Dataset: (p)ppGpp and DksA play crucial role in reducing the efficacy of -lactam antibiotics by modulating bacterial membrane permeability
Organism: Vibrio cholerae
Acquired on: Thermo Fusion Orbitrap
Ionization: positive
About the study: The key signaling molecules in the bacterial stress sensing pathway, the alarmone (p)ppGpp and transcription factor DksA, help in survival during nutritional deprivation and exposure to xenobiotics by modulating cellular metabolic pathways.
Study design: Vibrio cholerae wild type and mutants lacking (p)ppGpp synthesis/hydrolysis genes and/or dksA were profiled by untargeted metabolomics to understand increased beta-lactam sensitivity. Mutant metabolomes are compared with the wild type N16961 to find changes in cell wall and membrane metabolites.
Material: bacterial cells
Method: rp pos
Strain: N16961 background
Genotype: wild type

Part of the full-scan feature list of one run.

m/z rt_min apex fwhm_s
407.3375 11.00 5.1e4 5
693.4757 11.00 3.3e4 12
583.4417 11.00 3.1e4 11
732.5466 11.00 2.9e4 12
300.2897 11.00 2.8e4 7
627.4678 11.00 1.9e4 11
537.5355 11.00 1.6e4 57
621.5452 11.00 1.5e4 50
383.3520 11.00 1.5e4 11
113.0598 11.00 1.3e4 28
539.4154 11.03 5.2e4 11
242.2479 11.06 3.4e4 11
271.2058 11.06 2.0e4 58
314.2771 11.06 1.8e4 18
934.9810 11.06 1.4e4 39
352.3212 11.09 4.5e4 9
372.2932 11.09 3.5e4 23
382.4407 11.09 3.3e4 7
398.2417 11.09 1.5e4 9
233.1900 11.09 1.2e4 14
321.3153 11.12 4.9e4 9
376.2977 11.12 3.1e4 7
451.4262 11.12 2.9e4 7
383.3998 11.12 2.7e4 7
722.1670 11.12 2.2e4 83
949.6570 11.12 2.0e4 27
965.6517 11.12 1.8e4 32
615.4961 11.12 1.8e4 60
551.5035 11.12 1.6e4 62
617.5120 11.12 1.6e4 32
143.9591 11.12 1.2e4 18
680.4240 11.15 3.0e4 5
425.3660 11.15 2.7e4 21
298.3105 11.15 2.6e4 7
751.1837 11.15 2.6e4 42
735.5252 11.15 2.1e4 60
936.6328 11.15 1.9e4 41
950.6434 11.15 1.8e4 39
751.8525 11.15 1.7e4 81
603.5347 11.15 1.2e4 27
749.8662 11.18 2.8e4 34
764.5413 11.18 1.8e4 50
463.3017 11.18 1.7e4 9
313.1773 11.21 5.3e4 5
349.7071 11.21 4.2e4 14
842.4982 11.21 3.0e4 7
523.2342 11.23 5.1e4 7
345.7316 11.23 2.9e4 16
339.2506 11.23 1.7e4 11
393.2401 11.26 3.0e4 7
437.3601 11.26 2.9e4 11
459.1860 11.26 2.1e4 11
285.2214 11.26 2.1e4 35
183.1380 11.26 1.3e4 11
366.3732 11.26 9.9e3 9
312.3262 11.29 3.6e4 7
751.5181 11.29 3.4e4 39
443.2140 11.29 3.2e4 14
738.4943 11.29 1.9e4 39
120.9807 11.29 1.6e4 53
508.5819 11.29 1.5e4 14
998.6484 11.29 1.3e4 12
619.4392 11.32 5.4e4 11
496.3844 11.32 4.1e4 7
553.4311 11.32 4.0e4 9
452.3583 11.32 3.9e4 7
702.5364 11.32 3.9e4 11
457.3136 11.32 3.6e4 7
619.5023 11.32 3.4e4 7
501.3398 11.32 2.9e4 9
350.3266 11.32 2.8e4 9
707.4901 11.32 2.5e4 9
734.8563 11.32 2.3e4 51
746.5627 11.32 2.0e4 7
618.5796 11.32 1.9e4 16
720.5154 11.32 1.9e4 35
623.6169 11.32 1.8e4 46
385.3314 11.32 1.6e4 7
449.2311 11.32 1.5e4 9
936.2995 11.32 1.4e4 34
764.2071 11.32 1.2e4 12
750.5352 11.32 1.2e4 12
407.3134 11.32 1.1e4 7
130.0499 11.32 1.0e4 9
667.5621 11.35 4.8e4 9
413.2874 11.35 4.1e4 9
411.1878 11.35 4.0e4 14
732.5177 11.35 3.6e4 12
358.2412 11.35 3.6e4 14
383.2464 11.35 3.1e4 7
443.1371 11.35 2.5e4 14
454.4256 11.35 2.3e4 9
333.3001 11.35 1.9e4 35
427.2363 11.35 1.8e4 9
943.8794 11.35 1.7e4 16
457.1931 11.35 1.7e4 11
445.2470 11.35 1.6e4 9
459.2625 11.35 1.2e4 9
330.3067 11.38 3.6e4 7
447.1489 11.38 1.7e4 9
753.1698 11.38 1.5e4 41
523.4723 11.38 1.4e4 46
284.2666 11.38 1.4e4 18
964.3328 11.38 1.1e4 21
622.6133 11.41 3.8e4 37
356.3160 11.41 3.2e4 9
351.2507 11.41 3.0e4 9
653.4414 11.41 2.5e4 9
639.5754 11.41 1.7e4 78
720.1809 11.41 1.7e4 37
372.7281 11.41 1.6e4 12
966.3938 11.41 1.4e4 27
103.0061 11.41 1.3e4 58
434.3243 11.44 4.9e4 9
736.8427 11.44 3.2e4 60
766.1935 11.44 2.0e4 64
749.5321 11.44 1.8e4 67
568.5664 11.47 3.8e4 16
610.1843 11.47 2.6e4 48
348.3243 11.47 1.8e4 23
449.3604 11.47 1.7e4 34
581.9043 11.47 1.6e4 7
704.4864 11.47 1.0e4 11
344.2619 11.50 4.7e4 25
368.4252 11.50 4.2e4 14
353.2299 11.50 3.3e4 11
537.8780 11.50 3.2e4 7
102.0996 11.50 2.1e4 80
688.6027 11.50 1.7e4 35
535.4001 11.50 1.7e4 7
721.8328 11.50 1.7e4 65
536.1653 11.50 1.7e4 12
163.9876 11.50 1.2e4 58
514.6510 11.50 1.1e4 11
549.4880 11.50 1.1e4 28
164.1046 11.50 9.9e3 35
515.8650 11.53 3.1e4 7
289.2738 11.53 2.3e4 99
750.2007 11.53 1.8e4 42
519.4404 11.53 1.6e4 35
469.3291 11.53 1.5e4 23
658.5254 11.53 1.4e4 19
241.1410 11.53 1.1e4 11
643.5274 11.56 5.3e4 32
120.9807 11.56 3.1e4 16
154.9647 11.56 1.8e4 85
689.4367 11.56 1.6e4 18
143.9591 11.56 1.5e4 51
267.2683 11.56 1.1e4 12
482.3241 11.59 4.3e4 11
638.5719 11.59 4.0e4 85
175.9852 11.59 2.5e4 92
442.3010 11.59 1.8e4 48
693.5581 11.59 1.7e4 28
589.4807 11.59 1.5e4 41
407.3327 11.59 1.5e4 21
996.6596 11.59 1.2e4 18
563.4649 11.59 1.1e4 16
185.0801 11.59 1.1e4 26
667.4550 11.59 1.0e4 11
357.2217 11.62 4.8e4 5
685.4357 11.62 4.2e4 28
495.4409 11.62 4.0e4 41
674.4757 11.62 2.8e4 16
421.3292 11.62 2.7e4 12
663.4802 11.62 1.8e4 12
321.1496 11.62 1.4e4 32
229.1410 11.62 1.2e4 51
499.2750 11.65 3.3e4 12
400.4151 11.65 2.9e4 9
399.3470 11.65 2.8e4 18
615.4964 11.65 1.7e4 18
341.3051 11.65 1.4e4 32
617.5122 11.65 1.3e4 23
591.4964 11.65 1.3e4 28
425.3627 11.65 1.0e4 12
348.3109 11.68 5.0e4 7
464.3734 11.68 2.4e4 7
494.3188 11.68 2.3e4 9
382.3317 11.68 2.2e4 9
81.0172 11.68 1.8e4 157
404.3137 11.68 1.4e4 11
552.3531 11.71 5.0e4 7
475.2368 11.71 4.9e4 9
287.2370 11.71 4.4e4 11
152.9693 11.71 4.4e4 101
285.1911 11.71 3.5e4 58
354.3367 11.71 3.3e4 7
429.2404 11.71 2.8e4 9
477.2931 11.71 2.4e4 12
94.0653 11.71 2.3e4 207
436.3416 11.71 2.2e4 9
273.7647 11.71 2.1e4 9
379.2820 11.71 1.8e4 26
216.1288 11.71 1.3e4 44
181.0496 11.71 1.3e4 42
310.3105 11.71 1.1e4 25
306.2429 11.71 1.1e4 32
341.2000 11.71 9.3e3 18
537.3950 11.71 9.2e3 9
628.4997 11.74 2.3e4 9
634.4077 11.74 1.7e4 7
388.3422 11.74 1.6e4 23
183.1001 11.74 1.1e4 16
218.0281 11.74 9.3e3 21
496.4211 11.76 5.1e4 11
540.4473 11.76 4.8e4 9
584.4735 11.76 3.6e4 9
415.1828 11.76 2.3e4 34
545.4029 11.76 2.3e4 7
194.9999 11.76 2.2e4 35
136.9542 11.76 2.1e4 95
317.1273 11.76 2.0e4 35
479.3944 11.76 1.9e4 9
247.2057 11.76 1.5e4 7
185.0807 11.76 1.5e4 25
343.1316 11.76 1.3e4 34
325.2713 11.76 1.3e4 14
217.0384 11.76 1.3e4 46
102.9991 11.76 1.1e4 30
230.9663 11.76 9.5e3 30
168.9804 11.79 5.1e4 87
457.3502 11.79 5.1e4 9
452.3948 11.79 3.3e4 9
413.3239 11.79 3.1e4 9
501.3764 11.79 3.1e4 11
180.9842 11.79 3.0e4 35
408.3686 11.79 2.8e4 9
369.2978 11.79 2.5e4 9
391.3421 11.79 2.0e4 11
319.1417 11.79 1.7e4 56
435.3684 11.79 1.5e4 9
233.0769 11.79 1.3e4 55
117.1023 11.79 9.6e3 106
279.2724 11.79 8.7e3 14
177.0071 11.82 3.9e4 41
707.5056 11.82 1.9e4 16
401.1671 11.82 1.5e4 26
372.7282 11.82 1.4e4 14
371.1741 11.82 1.3e4 39
179.0225 11.82 1.2e4 46
241.1410 11.82 9.4e3 16
183.1006 11.82 9.2e3 37
175.0278 11.82 8.9e3 32
99.0918 11.82 8.1e3 25
167.0227 11.85 2.5e4 49
301.1327 11.85 2.1e4 46
219.0540 11.85 1.9e4 42
144.9809 11.85 1.8e4 39
525.3190 11.85 1.5e4 9
220.9348 11.85 1.5e4 32
137.0296 11.85 1.5e4 39
198.0438 11.85 1.2e4 26
144.9921 11.85 1.2e4 25
142.9184 11.85 1.1e4 37
332.3312 11.85 1.0e4 18
141.0312 11.85 1.0e4 55
169.0472 11.85 8.6e3 18
216.0544 11.85 8.1e3 12
70.9806 11.88 4.4e4 41
153.0071 11.88 2.5e4 33
345.1949 11.88 2.4e4 35
236.9151 11.88 1.9e4 28
237.1822 11.88 1.5e4 79
152.9472 11.88 1.5e4 37
212.0530 11.88 1.4e4 32
247.0853 11.88 1.2e4 35
315.1567 11.88 1.1e4 25
232.9282 11.88 9.0e3 19
134.9587 11.91 4.5e4 120
103.0068 11.91 3.0e4 39
478.3681 11.91 2.9e4 14
176.9744 11.91 2.8e4 32
143.9969 11.91 2.7e4 42
246.9439 11.91 2.1e4 35
88.9527 11.91 2.1e4 46
181.0020 11.91 2.0e4 55
121.9886 11.91 1.5e4 12
302.1445 11.91 1.4e4 58
524.3712 11.91 1.3e4 19
242.2479 11.91 1.1e4 11
149.9528 11.91 8.8e3 18
255.0905 11.91 7.9e3 7
120.9809 11.94 5.4e4 42
88.9911 11.94 5.2e4 44
161.0937 11.94 4.1e4 185
359.2106 11.94 3.5e4 41
158.0125 11.94 3.2e4 37
151.0452 11.94 3.1e4 62
136.0044 11.94 2.8e4 42
105.0398 11.94 2.7e4 58
153.0051 11.94 2.7e4 44
71.9520 11.94 2.6e4 37
121.0174 11.94 1.8e4 37
142.0350 11.94 1.5e4 41
174.9446 11.94 1.3e4 30
207.0628 11.94 1.2e4 42
238.9454 11.94 1.2e4 19
165.0889 11.94 1.2e4 63
250.1034 11.94 9.3e3 7
164.9468 11.94 9.1e3 16
302.1720 11.97 4.0e4 44
174.9756 11.97 3.5e4 35
160.9600 11.97 2.6e4 33
197.0178 11.97 1.8e4 39
175.0359 11.97 1.7e4 69
193.1199 11.97 1.5e4 63
206.1023 11.97 1.4e4 62
224.9663 11.97 1.2e4 26
90.9768 11.97 1.1e4 30
162.9499 11.97 8.9e3 33
123.0034 12.00 5.2e4 51
120.9788 12.00 5.0e4 35
158.9631 12.00 4.3e4 33
140.0319 12.00 2.7e4 62
277.0959 12.00 2.5e4 42
138.9894 12.00 2.0e4 44
121.9886 12.00 1.8e4 11
252.9611 12.00 1.5e4 30
260.6392 12.00 1.3e4 11
341.8148 12.00 1.2e4 18
452.2774 12.03 1.2e4 23
173.0785 12.03 1.2e4 53
203.0591 12.03 1.1e4 46
393.2861 12.03 1.1e4 30
214.9176 12.03 1.1e4 23
271.2632 12.03 8.1e3 14
256.0792 12.06 2.3e4 51
376.2596 12.06 2.0e4 71
118.9820 12.06 1.9e4 35
504.3062 12.06 1.1e4 9
255.1357 12.06 1.0e4 42
311.2558 12.06 9.0e3 26
187.0014 12.06 8.3e3 28
179.1051 12.06 7.6e3 51
394.3470 12.06 7.2e3 87
313.2140 12.09 2.6e4 33
398.2415 12.09 2.5e4 19
219.0276 12.09 1.8e4 39
239.0890 12.09 1.1e4 30
185.0807 12.09 1.0e4 32
325.1353 12.09 9.9e3 32
317.1151 12.09 8.2e3 25
161.0808 12.09 6.3e3 28
325.1776 12.12 1.2e4 39
192.0084 12.12 1.1e4 60
149.9719 12.12 8.4e3 21
327.0083 12.12 7.1e3 12
159.9823 12.15 1.7e4 76
299.1984 12.15 1.4e4 46
237.1460 12.15 9.8e3 18
81.0529 12.15 8.1e3 44
250.9656 12.15 7.8e3 12
200.0319 12.15 7.1e3 23
255.1721 12.18 3.2e4 53
113.0190 12.18 2.3e4 56
205.0119 12.18 2.1e4 49
225.1824 12.18 1.8e4 92
162.9588 12.18 1.8e4 40
241.2049 12.18 1.4e4 39
213.0006 12.18 1.3e4 60
107.0017 12.18 1.0e4 39
121.9887 12.18 8.0e3 21
226.1590 12.18 7.7e3 57
305.1904 12.18 7.1e3 30
198.0373 12.20 8.8e3 42
163.9947 12.20 6.8e3 12
143.9986 12.20 6.7e3 14
161.9696 12.23 6.2e3 7
157.9778 12.23 6.2e3 21
329.0053 12.26 7.2e3 96
208.1778 12.29 6.3e3 14
112.0758 12.32 8.1e3 83
194.1468 12.32 7.1e3 69
231.0112 12.32 7.0e3 30
224.9564 12.32 6.9e3 9
135.0233 12.35 4.0e4 55
139.0546 12.35 2.1e4 42
241.2050 12.35 1.2e4 18
175.9884 12.35 9.6e3 48
234.9462 12.35 9.0e3 53
235.1904 12.35 8.1e3 53
277.2138 12.35 6.1e3 11
115.0371 12.35 6.0e3 12
88.0394 12.35 5.4e3 12
217.0319 12.41 1.1e4 48
327.0083 12.41 6.1e3 11
138.0539 12.41 6.0e3 16
231.1591 12.41 5.7e3 9
141.0910 12.44 1.9e4 18
334.1887 12.44 9.8e3 57
149.9974 12.47 2.7e4 89
107.0284 12.47 8.9e3 69
185.0057 12.50 9.3e3 64
141.0909 12.53 1.9e4 9
164.1362 12.53 9.0e3 112
116.0165 12.53 7.7e3 98
272.2302 12.53 6.9e3 11
195.1016 12.53 6.8e3 32
171.0630 12.53 6.6e3 18
